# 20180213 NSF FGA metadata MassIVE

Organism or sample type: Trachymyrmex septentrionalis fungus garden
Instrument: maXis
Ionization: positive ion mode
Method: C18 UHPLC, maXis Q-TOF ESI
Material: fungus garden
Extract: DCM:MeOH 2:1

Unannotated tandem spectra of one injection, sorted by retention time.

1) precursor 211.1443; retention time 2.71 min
dominant (over 50%) | 138.132, 154.074, 211.146
major (20 to 50%) | 98.060, 183.146
minor (5 to 20%) | 99.063, 113.073, 126.079, 130.064, 132.027, 134.968, 137.070, 138.055, 140.999, 150.935, 153.069, 155.060, 155.148, 174.900, 182.084, 185.068, 195.124, 209.129

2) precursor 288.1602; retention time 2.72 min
dominant (over 50%) | 225.091
major (20 to 50%) | 197.097
minor (5 to 20%) | 117.072, 136.992, 179.088, 181.071, 182.070, 183.083, 198.111, 210.123, 226.093, 244.103
trace (up to 5%) | 99.989, 145.066, 154.079, 165.071, 166.072, 177.014, 197.063, 199.222, 206.884, 228.047, 257.030, 265.993, 266.109, 270.164

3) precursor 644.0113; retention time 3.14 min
dominant (over 50%) | 602.025
major (20 to 50%) | 380.117, 603.022, 644.010
minor (5 to 20%) | 189.004, 211.115, 215.098, 233.914, 270.921, 286.931, 295.100, 296.040, 309.955, 373.963, 416.216, 416.857, 430.165, 450.174, 500.008, 517.998, 521.191, 522.900, 538.998, 542.990, 548.962, 549.097, 561.099, 564.028, 575.976, 577.958, 582.007, 597.942, 599.955, 621.995, 640.924, 642.013

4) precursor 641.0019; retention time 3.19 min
dominant (over 50%) | 602.024
minor (5 to 20%) | 135.049, 144.827, 178.058, 226.125, 309.114, 329.953, 333.924, 338.207, 364.883, 367.218, 415.966, 454.866, 456.988, 465.044, 469.688, 470.272, 505.190, 540.012, 559.836, 570.334, 575.311, 577.208, 582.009, 587.981, 599.944, 602.966, 603.021, 622.034
trace (up to 5%) | 359.132, 479.004, 520.003, 549.965, 558.013, 601.827, 638.371

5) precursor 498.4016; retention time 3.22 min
dominant (over 50%) | 453.344
major (20 to 50%) | 209.166, 454.348
minor (5 to 20%) | 210.150, 226.187, 326.279, 327.283, 336.227, 435.329, 436.335
trace (up to 5%) | 128.070, 145.014, 155.083, 176.895, 182.156, 183.150, 211.163, 212.751, 214.921, 217.099, 241.154, 249.010, 273.138, 286.179, 306.871, 310.258, 326.311, 339.189, 344.282, 372.982, 395.207, 401.099, 435.447, 453.008, 453.422, 455.355

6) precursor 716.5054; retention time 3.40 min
dominant (over 50%) | 602.020
major (20 to 50%) | 460.961, 639.959, 640.999, 641.512, 659.976, 677.993, 679.995, 697.984, 713.420
minor (5 to 20%) | 169.006, 244.123, 251.962, 268.981, 337.103, 381.837, 389.134, 395.891, 410.273, 411.914, 413.060, 429.018, 429.086, 460.796, 490.987, 493.120, 507.072, 508.976, 523.673, 530.186, 537.543, 640.042, 653.074, 671.998, 679.866, 679.948

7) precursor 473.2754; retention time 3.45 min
dominant (over 50%) | 217.134, 279.173
major (20 to 50%) | 120.086, 126.055, 218.137, 245.129, 360.185, 376.223, 473.277
minor (5 to 20%) | 107.050, 121.080, 145.102, 159.084, 167.122, 177.017, 195.104, 209.068, 217.189, 222.859, 239.889, 246.129, 254.917, 263.102, 263.138, 269.988, 277.109, 286.930, 324.141, 331.134, 340.068, 341.235, 342.171, 358.221, 367.153, 377.219, 397.214

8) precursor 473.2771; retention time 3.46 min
dominant (over 50%) | 217.133
major (20 to 50%) | 126.056, 218.137, 245.130, 279.174, 376.227, 473.275
minor (5 to 20%) | 98.063, 120.077, 130.101, 132.102, 134.110, 152.947, 159.082, 184.046, 192.970, 193.077, 195.111, 211.139, 212.079, 216.128, 219.108, 231.090, 233.168, 245.102, 246.129, 279.056, 280.181, 330.973, 342.173, 343.199, 360.203, 361.193, 377.227, 383.283, 471.328

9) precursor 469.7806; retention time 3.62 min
dominant (over 50%) | 133.085, 177.118
major (20 to 50%) | 102.068, 144.082, 145.106, 163.034, 166.089, 221.147, 243.142, 261.136, 268.879, 279.010, 286.039, 301.133, 319.166, 325.147, 338.075, 403.246, 468.242
minor (5 to 20%) | 189.123, 217.015, 219.125, 276.118, 303.110, 304.146, 342.986, 374.998, 421.188, 437.242

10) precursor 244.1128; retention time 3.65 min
dominant (over 50%) | 244.113
minor (5 to 20%) | 110.106, 115.051, 142.069, 147.113, 163.029, 194.086, 202.068, 214.998, 217.089, 222.021, 242.098
trace (up to 5%) | 228.095

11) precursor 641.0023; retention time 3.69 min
dominant (over 50%) | 602.022
minor (5 to 20%) | 185.099, 246.849, 247.081, 265.165, 296.157, 326.196, 343.118, 385.146, 411.927, 437.120, 445.025, 467.248, 475.011, 482.140, 510.203, 511.214, 513.221, 537.999, 539.069, 540.006, 541.005, 553.198, 576.203, 578.286, 582.011, 603.019, 638.252, 638.339, 641.009
trace (up to 5%) | 181.133, 442.023, 455.995, 563.272, 601.954, 622.066

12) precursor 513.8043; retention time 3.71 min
dominant (over 50%) | 133.083, 177.111, 189.101, 222.143
major (20 to 50%) | 135.094, 144.077, 175.084, 184.083, 205.096, 215.019, 243.108, 245.105, 270.082, 283.173, 288.133, 309.188, 312.140, 321.068, 327.193, 352.113, 357.127, 377.846, 390.183, 393.209, 406.040, 407.145, 417.132, 420.295, 424.690, 437.029, 455.038, 471.193

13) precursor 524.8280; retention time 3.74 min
dominant (over 50%) | 133.085
major (20 to 50%) | 124.080, 137.099, 177.109
minor (5 to 20%) | 102.067, 116.960, 132.890, 142.093, 175.102, 176.066, 196.129, 209.009, 213.165, 217.104, 221.138, 221.984, 233.124, 239.053, 245.067, 284.055, 306.123, 310.198, 311.122, 323.698, 328.096, 328.994, 340.222, 362.933, 391.145, 402.387, 416.213, 435.231, 456.002, 490.217, 516.222, 523.252

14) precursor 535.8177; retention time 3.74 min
dominant (over 50%) | 133.087
major (20 to 50%) | 155.099, 166.098, 177.109, 178.116, 188.107, 192.130, 199.094, 221.133, 243.156, 349.190, 488.277
minor (5 to 20%) | 144.062, 161.018, 175.099, 186.116, 205.188, 254.147, 264.156, 312.188, 316.881, 384.984, 386.988, 391.194, 433.036, 475.253, 494.153, 519.264, 524.280, 533.272, 534.261

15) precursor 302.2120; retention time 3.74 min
dominant (over 50%) | 302.211
minor (5 to 20%) | 170.085, 184.096, 200.113, 201.157, 218.122, 256.277, 285.163
trace (up to 5%) | 145.101, 155.079, 164.106, 187.024, 197.018, 202.841, 210.103, 223.159, 224.107, 247.192, 282.969, 286.136, 287.179

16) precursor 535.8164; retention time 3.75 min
dominant (over 50%) | 133.087
major (20 to 50%) | 144.076, 158.078
minor (5 to 20%) | 133.064, 144.091, 177.110, 183.025, 187.027, 206.889, 231.121, 247.076, 257.114, 267.066, 303.072, 305.046, 312.199, 347.144, 380.203, 382.991, 387.194, 389.111, 410.169, 413.212, 451.136, 457.252, 459.015, 465.241, 471.083, 479.238, 508.104, 513.290, 518.285, 520.205, 526.312, 528.771, 533.346

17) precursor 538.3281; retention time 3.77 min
dominant (over 50%) | 133.086
major (20 to 50%) | 117.092, 155.099, 164.101, 177.117, 221.140
minor (5 to 20%) | 124.084, 132.075, 142.047, 142.090, 144.081, 175.094, 177.004, 205.109, 226.107, 249.988, 274.146, 278.106, 279.165, 284.133, 312.196, 316.079, 321.142, 323.014, 325.193, 326.203, 328.991, 341.236, 358.192, 380.169, 387.097, 422.831, 442.189, 443.226, 472.985, 478.183

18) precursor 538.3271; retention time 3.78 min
dominant (over 50%) | 133.087
major (20 to 50%) | 142.088, 177.115, 328.997, 341.239, 463.109, 538.322
minor (5 to 20%) | 117.080, 144.070, 165.127, 186.919, 191.109, 199.074, 201.074, 213.092, 235.208, 251.037, 291.198, 303.093, 305.024, 305.084, 305.113, 307.116, 319.104, 328.175, 339.128, 357.171, 372.202, 387.100, 441.230, 457.231, 462.862, 483.301, 502.267, 522.347, 536.331

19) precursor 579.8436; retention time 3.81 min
dominant (over 50%) | 133.087
major (20 to 50%) | 133.142, 155.099, 166.090, 177.110, 188.105, 237.006, 310.194, 338.933, 415.425, 517.081, 519.264, 539.381
minor (5 to 20%) | 134.084, 144.081, 173.046, 180.073, 220.129, 221.141, 245.031, 283.175, 323.902, 334.996, 348.968, 363.151, 380.162, 400.861, 414.094, 432.995, 462.186, 490.986, 496.923, 518.182, 519.070, 540.774, 545.199

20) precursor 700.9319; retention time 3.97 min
dominant (over 50%) | 644.006
major (20 to 50%) | 102.069
minor (5 to 20%) | 133.085, 134.087, 152.030, 177.107, 204.105, 231.132, 241.076, 303.034, 321.076, 322.910, 342.817, 343.029, 353.217, 377.214, 379.029, 391.096, 392.213, 404.943, 412.247, 435.172, 489.580, 489.982, 490.304, 491.166, 535.318, 564.151, 567.644, 576.841, 617.288, 622.211, 644.947, 678.357, 679.428, 686.282

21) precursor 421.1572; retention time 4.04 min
dominant (over 50%) | 225.089
major (20 to 50%) | 197.097, 270.061, 376.101
minor (5 to 20%) | 125.168, 144.987, 169.088, 169.107, 178.066, 179.001, 179.087, 195.086, 197.018, 209.087, 210.075, 211.053, 223.075, 226.098, 233.079, 248.035, 252.089, 271.151, 282.061, 301.186, 307.040, 313.192, 323.275, 331.221, 345.267, 359.252, 362.978, 369.136, 378.113, 387.246, 404.239, 421.155

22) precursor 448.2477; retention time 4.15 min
dominant (over 50%) | 206.155, 225.091
minor (5 to 20%) | 98.093, 100.109, 107.051, 120.056, 147.069, 149.024, 172.098, 173.073, 187.150, 189.043, 197.098, 207.158, 215.109, 215.185, 226.101, 227.092, 238.093, 244.090, 250.830, 255.158, 260.130, 294.883, 314.819, 322.194, 331.173, 342.208, 342.234, 350.014, 375.193, 377.082, 381.157, 419.256, 425.166, 448.245

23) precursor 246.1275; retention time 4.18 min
dominant (over 50%) | 246.127
major (20 to 50%) | 244.105
minor (5 to 20%) | 131.069, 131.997, 142.064, 159.099, 160.074, 167.075, 168.079, 186.049, 191.080, 200.127, 202.080, 217.095, 228.227, 229.083, 231.100

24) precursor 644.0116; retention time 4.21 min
dominant (over 50%) | 602.022
major (20 to 50%) | 177.113, 184.125
minor (5 to 20%) | 133.087, 182.053, 188.919, 196.088, 203.125, 214.869, 232.133, 251.078, 258.806, 264.947, 288.928, 291.932, 301.098, 310.924, 316.126, 331.965, 342.055, 353.078, 356.062, 372.137, 373.138, 383.080, 394.052, 395.954, 416.155, 426.993, 467.166, 489.771, 532.221, 541.107, 571.263, 604.096, 619.965

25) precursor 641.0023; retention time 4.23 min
dominant (over 50%) | 602.025
major (20 to 50%) | 603.031
minor (5 to 20%) | 131.070, 133.085, 162.065, 177.114, 207.957, 237.122, 246.070, 254.942, 256.129, 292.991, 351.917, 377.155, 388.207, 413.267, 418.050, 435.977, 466.142, 509.031, 518.003, 534.026, 538.002, 539.999, 542.003, 563.016, 574.233, 583.126, 586.298, 599.058, 607.271, 610.263, 610.820, 622.195, 625.345

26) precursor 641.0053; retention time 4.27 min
dominant (over 50%) | 602.024
major (20 to 50%) | 167.048, 389.093, 582.001, 637.378
minor (5 to 20%) | 133.086, 147.893, 248.975, 310.887, 320.185, 324.919, 326.218, 334.157, 335.062, 366.193, 376.850, 384.955, 414.087, 435.203, 457.008, 459.244, 462.073, 463.223, 477.948, 483.098, 495.142, 498.272, 518.775, 529.301, 543.005, 601.925, 603.025, 603.056, 622.335, 623.393, 641.008

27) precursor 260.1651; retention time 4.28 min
dominant (over 50%) | 107.051
major (20 to 50%) | 163.116, 166.126
minor (5 to 20%) | 108.064, 111.049, 154.126, 155.126, 166.947, 176.981, 179.040, 183.968, 186.989, 187.026, 199.057, 199.151, 202.962, 227.092, 240.111, 243.076, 252.068
trace (up to 5%) | 182.969

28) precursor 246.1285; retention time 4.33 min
dominant (over 50%) | 246.127
minor (5 to 20%) | 115.058, 142.066, 143.065, 160.076, 168.083
trace (up to 5%) | 103.050, 125.068, 147.032, 168.999, 193.132, 202.078, 203.051, 218.078, 227.165, 230.108, 244.202

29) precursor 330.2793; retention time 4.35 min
dominant (over 50%) | 250.121
minor (5 to 20%) | 105.063, 109.097, 138.097, 138.128, 168.062, 169.096, 171.165, 176.088, 179.107, 181.060, 181.107, 183.121, 189.947, 190.199, 196.067, 209.019, 209.062, 216.163, 224.041, 251.122, 257.189, 259.113, 260.080, 266.072, 267.170, 271.087, 280.114, 305.016

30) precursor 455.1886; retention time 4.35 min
dominant (over 50%) | 455.188
minor (5 to 20%) | 135.934, 155.090, 170.081, 180.111, 208.100, 210.067, 215.063, 219.117, 230.198, 232.155, 250.977, 278.913, 303.007, 319.004, 351.183, 393.180, 395.050, 406.304, 419.170, 452.318, 453.309
trace (up to 5%) | 121.064, 207.088, 227.178, 348.217, 367.214, 395.258, 412.064, 413.062

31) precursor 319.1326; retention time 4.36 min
dominant (over 50%) | 197.098
major (20 to 50%) | 169.101, 179.085, 182.075
minor (5 to 20%) | 141.071, 154.078, 155.088, 167.085, 178.078, 180.085, 181.063, 183.075, 198.101, 210.066, 225.095
trace (up to 5%) | 108.052, 133.103, 135.075, 153.061, 156.086, 157.063, 158.072, 165.073, 170.101, 171.080, 175.096, 179.135, 181.100, 199.149, 200.875, 202.875, 207.072, 213.096, 213.127, 219.098, 289.163

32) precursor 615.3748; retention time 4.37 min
dominant (over 50%) | 133.088, 177.112
major (20 to 50%) | 131.073, 189.087, 435.034
minor (5 to 20%) | 144.073, 146.095, 187.113, 193.119, 195.126, 215.028, 216.970, 222.141, 253.098, 254.191, 264.158, 265.130, 265.165, 267.090, 283.174, 290.164, 309.186, 309.212, 367.157, 386.092, 393.215, 394.702, 400.103, 401.096, 433.191, 459.010, 460.174, 463.248, 517.273, 567.292, 594.278

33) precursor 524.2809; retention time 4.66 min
dominant (over 50%) | 213.093
major (20 to 50%) | 225.094, 331.140
minor (5 to 20%) | 107.051, 139.047, 142.999, 145.013, 167.061, 169.100, 173.103, 179.087, 182.077, 184.110, 188.101, 189.041, 193.107, 197.097, 214.097, 221.139, 233.044, 266.086, 312.191, 313.204, 315.193, 319.123, 331.089, 332.183, 343.193, 363.182, 365.141, 367.150, 437.232, 454.184, 479.229, 480.270, 491.266

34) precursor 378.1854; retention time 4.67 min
dominant (over 50%) | 117.071, 244.112, 360.176
major (20 to 50%) | 245.115, 361.178
minor (5 to 20%) | 118.071, 225.093, 230.100, 231.114, 243.107, 270.060
trace (up to 5%) | 115.051, 116.061, 135.068, 136.031, 143.074, 180.154, 182.075, 184.139, 197.097, 215.029, 217.093, 256.128, 275.047, 285.129, 313.199, 331.174, 344.133, 362.193

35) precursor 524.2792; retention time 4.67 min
dominant (over 50%) | 213.090
major (20 to 50%) | 214.094, 225.087, 312.190, 524.274
minor (5 to 20%) | 100.111, 116.083, 129.065, 133.091, 144.981, 152.062, 169.073, 177.124, 185.098, 188.087, 198.105, 199.111, 201.110, 238.117, 257.118, 266.136, 297.117, 310.174, 319.135, 331.133, 358.841, 383.123, 385.253, 388.851, 419.152, 436.193, 451.182, 455.240, 464.200, 467.185, 471.334

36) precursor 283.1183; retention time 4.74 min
dominant (over 50%) | 119.052, 236.202
major (20 to 50%) | 135.080, 139.073, 149.135, 150.134, 163.149, 177.130, 237.211, 264.194
minor (5 to 20%) | 109.134, 117.072, 120.053, 128.990, 133.064, 135.116, 136.085, 144.961, 145.060, 149.081, 153.092, 159.125, 168.146, 179.994, 180.137, 195.137, 202.083, 205.068, 208.047, 208.128, 219.140, 222.185, 225.200, 229.108, 238.029, 265.196

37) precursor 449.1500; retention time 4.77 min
dominant (over 50%) | 225.196, 337.024, 393.083
minor (5 to 20%) | 100.113, 105.069, 107.897, 151.014, 172.079, 175.014, 181.102, 201.126, 209.126, 214.093, 226.198, 227.070, 229.092, 235.112, 236.110, 277.225, 285.212, 297.167, 305.720, 307.020, 313.111, 314.850, 338.033, 359.242, 360.181, 367.144, 369.166, 394.093, 395.083, 403.173, 411.096, 414.297, 446.229

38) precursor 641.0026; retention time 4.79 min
dominant (over 50%) | 602.022, 641.005
major (20 to 50%) | 97.991, 101.060, 133.084, 188.925, 207.960, 239.963, 257.156, 268.971, 270.006, 301.218, 304.156, 339.000, 341.944, 349.225, 350.898, 375.169, 386.239, 393.156, 418.099, 426.153, 435.165, 447.117, 519.499, 520.002, 520.979, 525.191, 564.259, 567.343, 602.112, 603.027, 604.047, 621.302
minor (5 to 20%) | 250.973, 283.173

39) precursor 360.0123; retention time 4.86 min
dominant (over 50%) | 160.097
major (20 to 50%) | 104.073, 161.099
minor (5 to 20%) | 109.087, 115.091, 121.101, 129.066, 135.042, 146.054, 152.106, 153.133, 162.129, 163.078, 163.116, 186.010, 187.113, 203.110, 217.102, 219.096, 220.106, 227.114, 230.112, 244.190, 248.154, 261.209, 276.817, 296.106, 297.138, 301.143, 307.272, 316.020, 319.043, 325.127, 326.183, 331.147, 357.269

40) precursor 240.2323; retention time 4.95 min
dominant (over 50%) | 240.229
major (20 to 50%) | 179.995
minor (5 to 20%) | 105.027, 128.061, 163.098, 178.126, 181.988, 183.178, 187.962, 197.089, 207.989, 223.143, 228.091
